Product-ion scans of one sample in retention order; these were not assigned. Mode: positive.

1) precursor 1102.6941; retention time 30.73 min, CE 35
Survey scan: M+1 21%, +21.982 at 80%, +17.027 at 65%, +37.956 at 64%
'339.3161','5'
'340.2741','2'
'357.1623','3'
'368.1560','3'
'391.3339','4'
'485.2722','9'
'486.3108','15'
'487.4124','3'
'504.3142','2'
'505.2994','4'
'515.3330','2'
'599.1566','5'
'607.2113','4'
'608.2969','6'
'638.2098','2'
'647.4634','14'
'648.3881','20'
'665.2095','49'
'666.3030','100'
'746.2934','3'
'834.4435','4'
'874.1161','2'
'892.2517','10'
'971.3845','9'
'989.4028','4'
'1044.2194','18'
'1074.5410','4'
'1084.5892','31'

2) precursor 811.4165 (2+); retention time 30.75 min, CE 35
'308.2271','2'
'456.3112','2'
'538.1831','3'
'666.4160','16'
'679.7625','10'
'680.4987','51'
'681.5106','3'
'722.7679','16'
'723.4662','5'
'727.7026','3'
'728.4155','4'
'736.7986','100'
'737.4804','32'
'788.5212','24'
'793.7196','10'
'802.0371','4'
'994.2820','2'
'995.3626','4'
'1065.4318','4'
'1066.4312','8'
'1067.5573','2'
'1164.5938','9'
'1165.5703','19'
'1166.6196','5'
'1221.6663','4'
'1222.5508','10'
'1223.7153','3'

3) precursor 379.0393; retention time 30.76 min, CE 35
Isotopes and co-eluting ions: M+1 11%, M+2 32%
'309.9804','32'
'311.0033','100'

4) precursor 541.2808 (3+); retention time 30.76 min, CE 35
'491.3380','12'
'497.9178','4'
'509.7098','11'
'525.6525','6'
'680.1124','4'
'736.5610','100'

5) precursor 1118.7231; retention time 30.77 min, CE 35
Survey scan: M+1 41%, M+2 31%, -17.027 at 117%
'516.3883','3'
'654.2734','2'
'670.2111','4'
'677.4445','3'
'704.2280','2'
'705.3261','10'
'776.4192','3'
'792.5649','4'
'793.3098','10'
'794.3109','33'
'920.6031','5'
'938.5063','4'
'956.0743','100'
'956.9353','2'
'1034.6730','4'
'1070.7719','2'

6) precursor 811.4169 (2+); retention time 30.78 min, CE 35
'308.2177','3'
'665.8282','2'
'666.5151','12'
'679.9310','14'
'680.7117','55'
'722.8697','14'
'728.0526','5'
'736.7952','100'
'737.4592','36'
'788.3512','19'
'789.1283','6'
'793.2874','4'
'794.0484','8'
'802.1478','5'
'995.3955','4'
'1065.4398','5'
'1066.4366','5'
'1067.4208','3'
'1137.5748','2'
'1164.4885','8'
'1165.5431','20'
'1166.5510','7'
'1221.4600','4'
'1222.5551','6'
'1223.5493','3'
'1359.6161','2'

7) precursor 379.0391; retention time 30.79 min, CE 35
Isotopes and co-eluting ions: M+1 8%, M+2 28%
'309.9695','31'
'310.9612','100'

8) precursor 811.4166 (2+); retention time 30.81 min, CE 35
'308.2000','3'
'666.4860','12'
'680.2582','48'
'680.9697','15'
'722.5101','4'
'723.1723','14'
'727.9731','8'
'736.7611','100'
'737.4688','36'
'780.3765','2'
'788.2974','19'
'789.0461','7'
'793.6097','13'
'794.3994','2'
'802.1218','4'
'994.4495','3'
'995.4293','5'
'1065.4755','4'
'1066.5770','6'
'1067.4551','2'
'1164.4252','9'
'1165.5504','20'
'1166.7129','4'
'1221.4980','3'
'1222.5929','8'
'1223.5134','2'

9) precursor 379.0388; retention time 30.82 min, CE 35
'309.9722','33'
'310.9607','100'

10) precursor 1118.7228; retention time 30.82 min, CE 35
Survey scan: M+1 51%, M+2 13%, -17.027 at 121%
'685.9911','8'
'704.7447','5'
'705.5363','3'
'776.0662','4'
'793.7214','26'
'794.5045','45'
'804.3088','3'
'831.4604','5'
'884.3901','6'
'902.5236','15'
'938.1750','14'
'955.2764','13'
'956.2273','100'
'956.8806','6'
'1064.2134','11'
'1082.4897','6'
'1100.2665','5'

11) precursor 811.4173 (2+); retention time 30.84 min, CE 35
'308.1956','3'
'456.2394','2'
'666.2375','13'
'666.9688','4'
'671.3077','2'
'680.2440','48'
'680.9857','16'
'722.5523','3'
'723.1531','17'
'728.0781','6'
'736.4285','19'
'737.0294','100'
'737.9316','5'
'788.3128','14'
'788.9150','6'
'793.5580','10'
'794.4819','3'
'802.0051','4'
'995.4710','3'
'1065.4564','3'
'1066.4495','7'
'1067.5256','2'
'1164.4648','8'
'1165.5393','19'
'1166.5199','6'
'1221.5001','3'
'1222.5110','7'
'1223.6289','2'

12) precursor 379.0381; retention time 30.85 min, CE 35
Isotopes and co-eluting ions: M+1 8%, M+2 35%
'310.0290','36'
'310.9818','100'

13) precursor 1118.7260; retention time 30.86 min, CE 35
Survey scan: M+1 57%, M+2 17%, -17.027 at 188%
'336.1634','16'
'522.4518','5'
'576.5573','29'
'602.2704','6'
'686.4442','12'
'705.2554','6'
'715.4275','28'
'794.2233','25'
'817.3917','28'
'860.6108','23'
'920.3995','23'
'955.1594','14'
'956.1492','100'
'1003.4438','16'
'1074.2720','19'
'1081.9755','7'

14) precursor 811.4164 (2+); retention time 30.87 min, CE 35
'308.2044','3'
'456.2314','3'
'666.2296','14'
'666.9902','6'
'680.2162','56'
'681.1777','11'
'722.8802','17'
'728.0900','4'
'736.7995','100'
'737.5628','36'
'788.3243','15'
'789.0114','10'
'793.6569','8'
'794.4232','3'
'802.1573','3'
'994.4822','2'
'995.4092','5'
'1065.4966','7'
'1066.5105','5'
'1067.5304','2'
'1164.4863','9'
'1165.4711','20'
'1166.4828','7'
'1221.5746','4'
'1222.5457','8'
'1223.5641','3'

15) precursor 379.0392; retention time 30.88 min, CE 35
'309.9666','31'
'310.9788','100'

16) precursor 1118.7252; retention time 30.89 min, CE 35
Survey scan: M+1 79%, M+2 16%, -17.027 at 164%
'668.3320','6'
'776.4371','11'
'793.4197','7'
'794.4682','23'
'795.6524','5'
'807.2999','29'
'881.3661','14'
'919.7764','23'
'955.0304','13'
'956.3496','100'
'988.0134','79'
'1100.6133','13'

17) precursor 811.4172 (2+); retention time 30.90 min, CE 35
'439.1782','2'
'609.3543','2'
'666.1886','14'
'666.9573','5'
'671.6627','2'
'680.2385','50'
'681.0699','13'
'722.8028','13'
'723.4617','4'
'728.1922','4'
'736.4256','26'
'737.0375','100'
'738.0336','6'
'788.2520','17'
'788.9269','9'
'793.6971','11'
'794.6376','3'
'802.0436','3'
'994.4593','3'
'995.4262','4'
'1065.4469','4'
'1066.5375','7'
'1164.4406','7'
'1165.5254','18'
'1166.5366','6'
'1221.5924','3'
'1222.5520','7'
'1223.5642','3'

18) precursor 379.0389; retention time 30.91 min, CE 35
'309.9567','32'
'310.9525','100'

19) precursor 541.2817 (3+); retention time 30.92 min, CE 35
'491.3441','11'
'497.8291','4'
'509.6963','8'
'525.5760','6'
'680.0985','5'
'736.5466','100'
'737.4053','4'

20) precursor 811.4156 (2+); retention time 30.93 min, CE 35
'308.2691','3'
'626.3771','2'
'666.2202','13'
'666.9003','4'
'680.2394','56'
'680.9924','16'
'722.5170','4'
'723.2336','14'
'727.8361','4'
'728.6352','4'
'736.7806','100'
'737.4597','32'
'788.5023','22'
'793.3293','4'
'793.9947','10'
'801.8984','4'
'802.5317','2'
'994.3811','3'
'995.5173','3'
'1065.4661','5'
'1066.4379','8'
'1067.5931','3'
'1164.4448','8'
'1165.5111','20'
'1166.5171','5'
'1221.4907','3'
'1222.5411','11'
'1359.5936','3'

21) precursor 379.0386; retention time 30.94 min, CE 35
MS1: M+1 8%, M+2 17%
'310.0110','30'
'311.0054','100'

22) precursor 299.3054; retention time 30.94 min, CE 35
'282.2622','100'

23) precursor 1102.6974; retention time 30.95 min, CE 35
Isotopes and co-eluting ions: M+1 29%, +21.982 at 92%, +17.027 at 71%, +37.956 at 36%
'339.2606','9'
'357.2338','5'
'391.3000','4'
'392.3775','3'
'485.2881','22'
'486.2546','15'
'487.2922','6'
'504.3410','3'
'515.3824','2'
'535.9315','4'
'607.1995','13'
'608.2805','11'
'632.4670','4'
'647.2839','16'
'648.3840','32'
'665.2263','56'
'666.2604','100'
'745.1725','4'
'835.2140','2'
'860.5430','4'
'892.3662','11'
'893.3336','7'
'971.2323','7'
'989.5266','9'
'1043.4381','3'
'1044.4465','19'
'1074.4415','10'
'1084.4952','54'

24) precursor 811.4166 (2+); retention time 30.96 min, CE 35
'308.2126','2'
'439.2051','2'
'666.4321','14'
'680.2618','45'
'681.0016','16'
'722.8958','14'
'723.5131','2'
'728.1349','6'
'736.7788','100'
'737.4853','29'
'788.2781','17'
'789.0010','10'
'793.6974','7'
'794.4573','2'
'802.1281','3'
'994.4458','3'
'995.4368','4'
'1065.4500','5'
'1066.4805','7'
'1067.5319','2'
'1164.4060','7'
'1165.4500','18'
'1166.5210','6'
'1221.4333','3'
'1222.5259','9'
'1223.5012','2'

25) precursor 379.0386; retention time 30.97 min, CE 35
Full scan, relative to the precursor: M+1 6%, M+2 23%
'309.9966','31'
'310.9656','100'

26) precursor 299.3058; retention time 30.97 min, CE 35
'282.3188','100'

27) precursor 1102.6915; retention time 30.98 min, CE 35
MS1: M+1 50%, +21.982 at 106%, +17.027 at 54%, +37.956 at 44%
'339.1044','6'
'391.4217','2'
'392.4197','4'
'422.2982','3'
'485.2347','25'
'486.2394','16'
'487.2595','3'
'504.2564','4'
'514.2313','3'
'598.1556','3'
'599.3466','3'
'607.5188','7'
'608.3032','9'
'617.1704','2'
'632.4938','3'
'647.4339','24'
'648.3836','28'
'665.2536','87'
'666.3222','100'
'730.7805','3'
'875.9565','4'
'892.4358','19'
'893.2808','4'
'971.4434','4'
'989.4930','3'
'1044.4080','31'
'1074.6060','3'
'1084.4553','47'

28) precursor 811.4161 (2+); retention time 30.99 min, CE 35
'308.1212','2'
'666.2759','12'
'666.9330','4'
'680.3990','54'
'681.3595','3'
'722.9825','16'
'728.2447','4'
'736.9391','100'
'737.9048','4'
'788.3389','13'
'789.0532','6'
'793.7064','6'
'794.4124','3'
'802.0754','4'
'994.3271','2'
'995.4821','3'
'1065.4308','3'
'1066.4886','7'
'1164.4277','7'
'1165.4807','16'
'1166.4883','5'
'1222.4595','8'
'1223.5620','3'

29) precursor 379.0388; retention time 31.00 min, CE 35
'310.0050','30'
'310.9785','100'

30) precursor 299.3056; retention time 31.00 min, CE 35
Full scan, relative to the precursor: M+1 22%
'282.3119','100'

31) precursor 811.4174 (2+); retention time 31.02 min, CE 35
'665.7690','3'
'666.5152','10'
'680.2505','48'
'680.9895','14'
'723.0154','13'
'723.9893','2'
'727.7029','5'
'728.5281','4'
'736.7710','100'
'737.4775','33'
'788.5528','19'
'793.3058','3'
'794.0758','6'
'801.8656','2'
'994.4813','2'
'995.4771','5'
'996.5214','2'
'1065.3824','4'
'1066.4955','7'
'1164.4639','7'
'1165.4830','15'
'1166.4417','5'
'1221.4719','4'
'1222.5640','9'

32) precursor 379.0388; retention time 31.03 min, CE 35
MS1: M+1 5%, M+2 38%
'309.9547','32'
'310.9500','100'

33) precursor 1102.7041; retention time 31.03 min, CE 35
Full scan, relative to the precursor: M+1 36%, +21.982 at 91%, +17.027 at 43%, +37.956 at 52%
'339.0904','9'
'340.2438','5'
'372.3006','4'
'485.2965','15'
'486.1382','14'
'487.0633','5'
'504.2808','4'
'505.4490','5'
'514.2929','5'
'515.2917','6'
'537.2648','8'
'607.1940','8'
'608.2198','3'
'632.4302','4'
'647.2914','19'
'648.3472','32'
'665.2830','75'
'666.3574','100'
'835.3472','3'
'860.2263','4'
'891.4128','5'
'892.3562','11'
'893.2695','10'
'970.8289','3'
'971.5692','13'
'989.4097','8'
'1044.4636','26'
'1084.4823','51'

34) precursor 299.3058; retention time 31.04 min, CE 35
'282.2842','100'

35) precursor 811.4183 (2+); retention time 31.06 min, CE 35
'665.8594','3'
'666.4922','12'
'680.4028','57'
'681.4735','3'
'722.8337','12'
'723.4574','3'
'728.0613','5'
'728.9682','2'
'736.3767','11'
'737.0092','100'
'737.9592','3'
'788.3349','15'
'789.0845','9'
'793.5643','9'
'794.5693','2'
'801.9131','2'
'994.5495','2'
'995.4623','3'
'1065.2377','4'
'1066.3818','6'
'1164.4395','6'
'1165.5150','15'
'1166.4663','5'
'1221.5419','3'
'1222.5481','8'
'1223.5112','2'

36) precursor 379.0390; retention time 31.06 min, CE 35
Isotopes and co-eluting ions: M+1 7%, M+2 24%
'309.9531','33'
'310.9355','100'

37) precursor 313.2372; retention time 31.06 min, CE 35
'113.9991','2'
'123.0605','3'
'160.0902','3'
'161.1688','2'
'177.1746','2'
'178.1571','6'
'183.1695','3'
'204.1817','6'
'206.1120','9'
'206.9966','4'
'211.1500','15'
'218.9584','3'
'246.1193','2'
'247.0071','49'
'247.9671','36'
'249.0713','20'
'250.0122','5'
'257.0388','2'
'261.8011','3'
'269.9104','11'
'270.9584','26'
'271.9121','8'
'284.9089','100'
'285.9541','39'
'293.2517','4'
'295.2326','73'
'303.8820','7'

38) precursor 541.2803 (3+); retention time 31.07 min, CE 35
'491.3622','14'
'497.9095','5'
'509.7051','7'
'525.6191','5'
'582.8691','3'
'680.0003','4'
'736.5395','100'
'737.4732','4'

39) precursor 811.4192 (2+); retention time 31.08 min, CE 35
'666.3618','12'
'679.8670','11'
'680.5296','34'
'681.4954','2'
'723.0776','11'
'728.1213','5'
'736.9139','100'
'737.9246','5'
'787.9836','2'
'788.6026','14'
'793.6822','7'
'801.8334','2'
'994.3989','2'
'995.4689','3'
'1065.4901','4'
'1066.4829','7'
'1067.4934','2'
'1164.4977','7'
'1165.5131','14'
'1166.5620','4'
'1221.4972','2'
'1222.5549','6'
'1223.6190','3'

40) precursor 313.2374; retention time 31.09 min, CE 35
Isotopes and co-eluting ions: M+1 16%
'139.0772','5'
'177.0605','6'
'177.7822','4'
'179.0019','12'
'204.1794','5'
'205.0367','12'
'206.0289','15'
'207.0301','12'
'211.2464','11'
'212.2291','7'
'221.1447','5'
'246.1520','6'
'247.1838','47'
'248.1501','32'
'249.2267','23'
'250.2348','10'
'257.1406','3'
'267.2870','5'
'269.1851','6'
'270.1129','9'
'271.0743','21'
'271.8796','8'
'283.8148','6'
'285.1199','97'
'286.0302','27'
'293.2998','7'
'295.1857','100'
'304.0016','14'

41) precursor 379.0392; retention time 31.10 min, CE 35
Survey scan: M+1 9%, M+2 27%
'309.9750','33'
'310.9541','100'

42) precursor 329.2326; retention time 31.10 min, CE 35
'99.1075','3'
'121.0801','4'
'129.1682','8'
'137.1382','3'
'175.1709','5'
'176.9824','9'
'178.1828','4'
'187.2408','4'
'195.2315','5'
'213.1778','2'
'214.9605','4'
'240.1836','4'
'248.1222','4'
'250.9618','41'
'252.8896','100'
'254.1479','4'
'254.9587','7'
'266.0917','2'
'285.1288','26'
'286.0223','27'
'288.0342','11'
'293.1646','8'
'297.1634','9'
'299.2221','3'
'301.1379','3'
'311.2379','83'
'312.1856','5'
'317.0071','3'

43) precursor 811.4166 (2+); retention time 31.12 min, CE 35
'308.2744','2'
'666.5309','9'
'680.3828','48'
'681.4744','4'
'723.1243','11'
'727.7958','4'
'728.4688','3'
'736.9370','100'
'737.8829','6'
'788.5378','19'
'793.6772','10'
'802.1233','3'
'995.5639','3'
'1066.4865','8'
'1137.6022','2'
'1164.4675','6'
'1165.4956','13'
'1166.5099','6'
'1221.3956','2'
'1222.5061','6'
'1223.4983','2'

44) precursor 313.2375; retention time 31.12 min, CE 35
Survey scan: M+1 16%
'147.1436','6'
'159.9446','6'
'178.0365','7'
'179.0914','3'
'201.1691','4'
'203.9572','6'
'205.2155','15'
'206.1038','9'
'209.2586','3'
'210.0399','7'
'211.1056','8'
'212.0774','5'
'219.1533','6'
'225.1956','5'
'246.0692','4'
'247.1127','53'
'248.0669','35'
'249.0912','31'
'250.2530','5'
'257.1136','6'
'269.9185','7'
'271.0412','28'
'272.0399','6'
'277.2794','7'
'281.0575','3'
'284.9507','82'
'286.1160','29'
'295.2676','100'

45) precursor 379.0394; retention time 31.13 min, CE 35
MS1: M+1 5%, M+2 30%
'309.9209','31'
'310.9290','100'

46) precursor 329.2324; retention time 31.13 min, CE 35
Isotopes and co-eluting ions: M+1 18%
'99.0623','3'
'159.1000','3'
'172.9853','4'
'175.0235','23'
'177.1262','7'
'185.2388','3'
'187.1909','14'
'193.1622','3'
'197.1943','6'
'229.2513','4'
'242.9035','5'
'250.9417','44'
'252.9012','100'
'270.1884','4'
'273.2925','10'
'283.2966','7'
'285.0675','31'
'286.0266','21'
'287.2955','3'
'288.0086','13'
'294.2944','3'
'296.8909','7'
'301.1815','4'
'306.1011','3'
'311.2339','58'
'319.6583','3'
'320.3724','4'
'327.3955','8'

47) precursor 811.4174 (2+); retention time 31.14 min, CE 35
'308.2090','2'
'665.7903','4'
'666.5372','11'
'671.8495','2'
'679.9307','13'
'680.5355','40'
'681.4490','3'
'722.8192','11'
'723.5977','4'
'727.8026','3'
'728.5120','3'
'736.9177','100'
'737.9157','3'
'788.5167','19'
'793.6278','10'
'794.4901','2'
'802.0101','5'
'994.5838','3'
'995.5422','3'
'1065.3771','3'
'1066.4358','7'
'1164.5532','9'
'1165.5293','15'
'1166.5530','6'
'1221.6775','4'
'1222.5223','6'
'1223.5621','3'

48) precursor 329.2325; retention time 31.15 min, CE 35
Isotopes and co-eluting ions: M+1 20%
'99.0615','9'
'123.1004','4'
'131.1090','3'
'143.1180','4'
'148.9393','3'
'157.0705','5'
'163.1636','3'
'165.2107','3'
'175.0664','26'
'177.0138','10'
'187.1186','12'
'192.2301','5'
'203.1497','3'
'229.2709','5'
'230.9323','8'
'250.9345','48'
'253.0331','100'
'254.2445','6'
'269.1370','6'
'279.3434','5'
'282.8611','11'
'284.9478','45'
'286.0948','43'
'287.2754','10'
'287.9435','12'
'293.2941','20'
'297.2307','4'
'311.1709','92'

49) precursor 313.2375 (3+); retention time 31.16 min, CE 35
'160.2733','7'
'167.3743','4'
'179.1548','5'
'197.1169','4'
'204.0653','7'
'205.1010','15'
'206.0160','6'
'207.1275','4'
'210.2524','10'
'212.1350','5'
'225.0671','5'
'228.0449','3'
'229.3308','5'
'239.1511','4'
'246.2184','6'
'247.1508','57'
'248.1025','32'
'249.0870','36'
'253.4233','8'
'269.4689','5'
'270.7861','26'
'271.9851','5'
'277.1418','4'
'283.2275','3'
'284.1006','7'
'285.0611','100'
'286.0079','27'
'295.3067','82'

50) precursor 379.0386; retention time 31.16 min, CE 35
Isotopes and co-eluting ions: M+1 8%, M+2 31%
'309.9310','30'
'310.9232','100'

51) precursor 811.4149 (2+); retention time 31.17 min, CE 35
'308.2589','3'
'456.3032','2'
'666.1965','18'
'666.9632','4'
'680.2646','54'
'681.0159','19'
'714.7601','2'
'722.7382','15'
'723.5640','5'
'727.9866','7'
'728.9621','3'
'736.7089','100'
'737.4337','41'
'788.5198','28'
'793.3360','5'
'794.2053','8'
'802.2794','6'
'995.4977','5'
'1065.3020','6'
'1066.4353','10'
'1067.3851','2'
'1164.4902','10'
'1165.5391','20'
'1166.5496','8'
'1221.4337','4'
'1222.5574','11'
'1359.6047','3'

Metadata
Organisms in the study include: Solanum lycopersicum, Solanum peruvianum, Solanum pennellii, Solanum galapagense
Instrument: LTQ-FT (Thermo Fisher Scientific)
Sample: tissue: fruit; organism: Solanum galapagense; cultivar: LA1408
Study: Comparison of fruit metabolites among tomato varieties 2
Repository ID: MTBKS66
